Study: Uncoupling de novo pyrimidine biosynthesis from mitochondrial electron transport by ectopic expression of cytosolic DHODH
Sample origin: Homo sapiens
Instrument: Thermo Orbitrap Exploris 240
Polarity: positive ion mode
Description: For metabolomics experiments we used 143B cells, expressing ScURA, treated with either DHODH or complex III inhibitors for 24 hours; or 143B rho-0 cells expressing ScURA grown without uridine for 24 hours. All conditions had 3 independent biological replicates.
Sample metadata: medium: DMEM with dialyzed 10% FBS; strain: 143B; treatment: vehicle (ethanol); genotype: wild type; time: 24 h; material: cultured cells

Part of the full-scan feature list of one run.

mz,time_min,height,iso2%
100.076,6.42,2.6e6,-
116.071,6.47,4.3e6,-
177.044,6.55,3.8e6,-
179.041,6.60,4.0e6,-
102.128,6.60,1.8e6,-
100.076,6.66,2.4e6,-
177.044,6.67,4.7e6,-
181.038,6.70,1.5e6,-
177.044,6.83,5.5e6,-
177.044,6.91,6.2e6,-
100.076,6.92,2.2e6,-
181.038,6.94,2.0e6,-
177.044,7.09,7.2e6,-
179.041,7.09,6.9e6,-
551.062,7.09,1.8e6,-
444.057,7.14,2.5e6,-
554.057,7.16,2.0e6,-
717.062,7.17,1.0e7,-
287.044,7.17,3.1e6,-
552.061,7.17,2.5e6,-
707.076,7.17,2.3e6,-
445.055,7.17,1.5e6,-
713.067,7.19,2.3e7,80
711.070,7.19,1.9e7,-
709.073,7.19,9.7e6,-
177.044,7.19,7.7e6,-
719.059,7.19,4.3e6,31
342.045,7.19,3.4e6,-
446.054,7.19,3.2e6,-
283.050,7.19,3.1e6,-
181.038,7.19,2.5e6,-
553.059,7.19,2.3e6,-
448.051,7.19,2.1e6,-
555.056,7.19,1.3e6,-
338.050,7.20,1.0e7,-
340.048,7.20,8.4e6,-
179.041,7.20,7.8e6,-
336.053,7.20,4.9e6,-
285.047,7.20,4.7e6,-
418.554,7.20,1.3e6,-
120.066,7.22,1.2e7,-
64.528,7.25,2.1e6,-
74.060,7.26,1.5e7,-
203.053,7.26,1.5e6,-
102.055,7.28,2.0e7,-
121.069,7.28,7.3e6,-
104.107,7.28,4.6e6,-
90.055,7.28,3.0e6,-
213.098,7.28,2.3e6,-
170.058,7.28,2.3e6,-
104.071,7.28,2.2e6,-
414.102,7.28,2.1e6,-
258.110,7.30,1.4e9,1
74.060,7.30,1.8e7,-
336.088,7.30,7.7e6,5
64.528,7.30,4.7e6,-
259.108,7.30,3.6e6,-
184.073,7.30,2.8e6,-
125.001,7.30,2.2e6,-
171.113,7.30,1.8e6,-
309.129,7.30,1.6e6,-
64.527,7.30,1.3e6,-
120.066,7.31,1.3e8,1
280.092,7.31,4.1e7,1
515.213,7.31,8.5e6,-
296.066,7.31,3.4e6,-
194.085,7.31,2.6e6,-
129.066,7.31,1.8e6,-
469.198,7.31,1.3e6,-
132.077,7.33,2.6e7,-
537.195,7.33,8.9e6,-
258.117,7.33,4.3e6,-
491.180,7.33,1.6e6,-
90.055,7.34,2.1e7,-
171.113,7.36,2.9e6,-
234.077,7.37,3.4e6,-
90.055,7.39,3.7e7,1
132.077,7.39,2.9e7,-
194.085,7.39,2.6e6,-
190.107,7.39,1.4e6,-
130.050,7.40,1.9e7,-
84.044,7.40,1.7e6,-
90.055,7.42,3.6e7,1
148.080,7.42,5.7e6,-
129.066,7.45,6.7e6,-
100.076,7.45,2.7e6,-
148.073,7.45,1.5e6,-
666.134,7.45,1.5e6,-
84.044,7.47,6.6e6,-
169.058,7.47,3.0e6,-
131.053,7.48,4.4e6,-
171.113,7.48,2.6e6,-
330.073,7.51,4.0e6,6
147.072,7.51,3.1e6,-
130.050,7.53,1.1e8,-
147.071,7.53,1.3e6,-
293.146,7.59,1.3e6,-
147.076,7.61,7.1e8,1
84.044,7.62,1.8e7,-
101.071,7.62,7.3e6,-
148.073,7.62,4.9e6,-
130.050,7.64,1.9e8,1
147.073,7.64,7.0e6,-
358.164,7.64,1.7e6,-
184.073,7.65,5.0e7,-
148.060,7.65,9.4e6,-
147.080,7.65,4.5e6,-
147.081,7.65,2.3e6,-
664.117,7.67,1.2e7,5
147.079,7.70,8.5e6,-
147.082,7.70,1.5e6,-
101.071,7.71,3.7e6,-
332.562,7.71,1.4e6,-
130.050,7.73,1.4e8,-
123.055,7.73,1.3e6,-
149.064,7.75,1.4e6,-
100.076,7.78,2.6e6,-
185.077,7.79,3.0e7,-
262.051,7.79,1.4e7,2
148.080,7.79,6.9e6,-
184.067,7.81,3.7e6,-
133.061,7.82,4.3e6,-
100.076,7.82,2.6e6,-
308.091,7.84,5.4e7,5
491.157,7.84,5.3e6,3
104.071,7.84,4.8e6,-
615.175,7.84,1.5e6,10
184.068,7.85,4.3e6,-
84.044,7.88,4.6e6,-
513.139,7.88,2.0e6,-
106.050,7.90,3.9e6,-
216.063,7.93,3.6e6,-
399.129,7.93,2.0e6,-
148.060,7.95,1.0e8,1
149.064,7.96,6.0e6,-
102.055,7.96,2.9e6,-
185.079,7.96,1.5e6,-
184.080,7.98,2.9e6,-
100.076,7.99,2.6e6,-
106.050,8.01,8.3e6,-
184.073,8.02,1.1e9,1
367.139,8.04,2.1e8,2
76.039,8.04,1.8e6,-
184.068,8.05,1.0e7,-
130.050,8.05,7.3e6,-
550.206,8.05,6.5e6,4
185.071,8.05,3.9e6,13
368.137,8.05,1.3e6,-
106.050,8.07,7.5e6,-
395.161,8.07,4.8e6,5
427.106,8.07,4.6e6,-
206.055,8.07,2.7e6,-
159.076,8.07,2.6e6,-
389.122,8.07,2.1e6,-
176.103,8.12,2.5e7,-
176.103,8.18,4.0e7,1
159.076,8.19,1.5e7,1
245.113,8.21,1.4e6,-
777.110,8.27,1.7e6,-
104.107,8.30,7.0e6,-
399.145,8.32,3.9e6,6
841.618,8.32,2.7e6,-
100.076,8.32,2.7e6,-
777.341,8.32,1.3e6,-
293.098,8.33,3.9e6,-
841.535,8.33,1.4e6,-
476.161,8.37,1.5e6,-
104.107,8.38,8.5e6,-
134.045,8.38,5.6e6,-
841.785,8.38,4.4e6,-
186.076,8.38,3.7e6,-
777.187,8.40,2.0e6,-
841.701,8.41,3.7e6,-
777.033,8.43,1.6e6,-
67.566,8.43,1.6e6,-
842.119,8.44,2.3e6,-
265.112,8.46,5.6e6,-
239.139,8.46,1.3e6,-
212.095,8.47,1.9e7,-
841.952,8.47,3.9e6,-
608.089,8.49,4.2e7,5
186.076,8.49,1.3e7,-
625.116,8.49,5.3e6,5
67.566,8.49,2.0e6,-
405.010,8.49,1.8e6,-
204.087,8.51,2.5e7,-
422.036,8.51,2.0e6,-
138.055,8.54,2.4e6,-
168.066,8.54,1.8e6,-
842.203,8.54,1.6e6,-
186.076,8.55,1.4e7,-
841.868,8.57,4.8e6,-
842.036,8.57,3.1e6,-
777.264,8.57,1.5e6,-
630.071,8.58,1.3e6,-
706.066,8.60,2.2e6,6
428.037,8.61,2.6e6,3
144.982,8.71,2.4e6,-
416.861,8.75,3.4e6,-
176.971,8.82,1.8e6,-
176.971,8.91,2.3e6,-
98.984,8.91,2.0e6,-
196.961,8.91,1.7e6,-
74.096,8.94,2.2e6,-
223.075,9.02,1.5e6,5
74.096,9.05,2.5e6,-
100.076,9.13,2.6e6,-
584.089,9.21,2.0e6,5
405.010,9.21,1.8e6,3
104.071,9.24,1.9e6,-
508.003,9.27,2.5e7,3
212.095,9.27,1.9e7,5
184.073,9.27,2.4e6,-
194.085,9.27,2.2e6,-
242.642,9.29,5.8e6,-
171.113,9.29,1.8e6,-
147.076,9.29,1.6e6,-
213.099,9.29,1.6e6,5
529.985,9.32,1.7e6,4
283.019,9.46,1.8e6,-
74.096,9.55,3.1e6,-
171.113,9.58,1.6e6,-
74.096,9.65,3.4e6,-
194.085,9.65,1.4e6,-
104.071,9.66,1.6e6,-
104.071,9.71,1.6e6,-
194.085,9.71,1.4e6,-
74.096,9.87,4.2e6,-
194.085,9.93,1.6e6,-
212.095,9.94,1.2e7,-
502.003,9.96,3.8e6,4
484.976,9.96,3.5e6,3
506.958,9.96,1.4e6,4
100.076,10.02,2.7e6,-
74.096,10.16,4.1e6,-
137.071,10.19,9.7e6,-
483.992,10.19,3.2e6,4
369.250,10.21,1.4e6,-
74.096,10.30,4.1e6,-
137.071,10.32,1.0e7,-
74.096,10.40,4.0e6,-
137.071,10.41,1.0e7,-
133.097,10.55,3.0e6,-
74.096,10.61,5.2e6,-
194.085,10.61,2.0e6,-
405.010,10.61,1.8e6,-
104.071,10.61,1.6e6,-
212.095,10.63,1.3e7,-
598.069,10.63,3.6e6,5
523.998,10.64,5.2e6,4
137.071,10.75,1.3e7,-
137.071,10.82,1.1e7,-
74.097,11.04,4.8e6,-
212.095,11.05,7.1e6,-
246.181,11.05,1.3e6,-
74.096,11.18,5.2e6,-
171.113,11.21,1.7e6,-
367.135,11.21,1.4e6,-
322.077,11.24,6.0e6,2
344.059,11.24,2.3e6,3
194.085,11.24,1.9e6,-
74.096,11.25,5.0e6,-
104.071,11.25,1.5e6,-
212.095,11.27,1.2e7,-
147.113,11.31,7.6e6,-
176.971,11.36,2.2e6,-
176.971,11.42,2.5e6,-
74.096,11.70,5.0e6,-
176.971,11.70,3.8e6,-
176.971,11.77,4.0e6,-
74.096,11.83,5.4e6,-
176.971,11.84,4.3e6,-
100.076,11.86,2.7e6,-
194.085,11.88,1.5e6,-
74.096,11.89,5.4e6,-
156.077,11.89,3.8e6,-
100.076,11.91,2.6e6,-
171.113,11.94,1.6e6,-
171.113,12.02,1.6e6,-
176.971,12.03,4.5e6,-
74.096,12.08,5.0e6,-
171.113,12.11,1.5e6,-
74.096,12.12,5.2e6,-
74.096,12.22,5.5e6,-
198.953,12.23,1.6e6,-
176.971,12.28,5.2e6,-
74.096,12.41,5.3e6,-
74.096,12.45,5.0e6,-
198.953,12.48,1.6e6,-
194.085,12.50,1.5e6,-
176.971,12.52,5.7e6,-
74.096,12.56,5.9e6,-
171.113,12.56,1.6e6,-
100.076,12.58,2.7e6,-
74.096,12.61,5.2e6,-
176.971,12.62,5.7e6,-
100.076,12.72,2.6e6,-
171.113,12.72,1.6e6,-
194.085,12.72,1.5e6,-
176.971,12.78,5.9e6,-
100.076,12.80,2.6e6,-
198.953,12.83,1.7e6,-
194.085,12.84,1.6e6,-
74.096,12.86,5.5e6,-
176.971,12.92,6.1e6,-
171.113,12.95,1.5e6,-
194.085,13.02,1.6e6,-
74.096,13.06,5.2e6,-
100.076,13.06,2.7e6,-
276.196,13.06,1.6e6,-
198.953,13.09,1.7e6,-
352.935,13.22,4.7e6,-
171.113,13.23,1.6e6,-
176.971,13.25,6.8e6,-
74.096,13.26,5.1e6,-
74.097,13.39,4.6e6,-
176.971,13.42,6.7e6,-
171.113,13.44,1.6e6,-
198.953,13.48,1.9e6,-
176.971,13.51,6.7e6,-
194.085,13.55,1.6e6,-
171.113,13.56,1.6e6,-
74.096,13.58,5.1e6,-
198.953,13.61,2.0e6,-
176.971,13.62,6.9e6,-
100.076,13.69,2.9e6,-
171.113,13.72,1.5e6,-
198.953,13.78,2.0e6,-
74.096,13.79,4.9e6,-
171.113,13.81,1.6e6,-
74.096,13.84,4.9e6,-
74.097,13.87,4.7e6,-
176.971,13.89,6.8e6,-
374.917,13.95,1.8e6,-
220.935,13.97,1.7e6,-
171.113,13.97,1.5e6,-
198.953,13.98,2.4e6,-
74.097,14.00,5.0e6,-
396.899,14.01,1.4e6,4
220.935,14.05,2.5e6,-
242.917,14.06,2.0e6,-
264.899,14.08,1.5e6,-
128.954,14.11,4.8e6,-
74.096,14.12,4.5e6,-
234.918,14.12,3.8e6,-
100.076,14.12,2.7e6,-
168.946,14.12,2.0e6,-
62.982,14.14,2.5e6,-
146.165,14.17,2.6e6,-
62.982,14.19,1.0e7,-
128.954,14.20,5.3e7,-
62.982,14.23,1.7e7,-
128.954,14.26,1.5e8,-
62.982,14.36,2.8e7,-
128.954,14.37,1.7e8,-
464.857,14.40,1.6e6,-
275.914,14.42,3.9e6,-
780.804,14.43,4.3e6,-
884.795,14.43,4.0e6,-
425.868,14.43,1.9e6,-
403.886,14.43,1.5e6,-
128.954,14.46,1.9e8,1
168.946,14.46,6.8e7,-
314.903,14.46,7.1e6,-
769.813,14.46,5.8e6,-
696.821,14.46,4.7e6,-
842.804,14.46,3.6e6,-
718.803,14.46,2.7e6,-
319.904,14.46,1.4e6,-
234.918,14.48,1.7e8,-
340.882,14.48,8.7e7,-
380.875,14.48,5.8e7,-
446.847,14.48,5.0e7,-
486.839,14.48,2.7e7,-
552.811,14.48,2.4e7,-
508.847,14.48,1.6e7,-
592.829,14.48,1.4e7,-
592.804,14.48,8.5e6,12
698.794,14.48,7.5e6,5
811.804,14.48,4.9e6,-
720.776,14.48,4.0e6,-
623.830,14.48,3.6e6,-
804.758,14.48,2.4e6,-
833.786,14.48,2.4e6,-
844.777,14.48,2.2e6,-
550.838,14.48,1.8e6,-
625.803,14.48,1.3e6,-
62.982,14.50,3.5e7,-
601.848,14.50,2.4e6,-
64.016,14.50,2.2e6,-
318.900,14.51,3.2e7,-
424.865,14.51,3.2e7,-
486.865,14.51,1.8e7,-
654.830,14.51,1.4e7,-
358.893,14.51,1.3e7,-
208.939,14.51,1.2e7,-
716.830,14.51,1.1e7,-
526.884,14.51,1.0e7,-
464.883,14.51,1.0e7,-
800.813,14.51,7.9e6,4
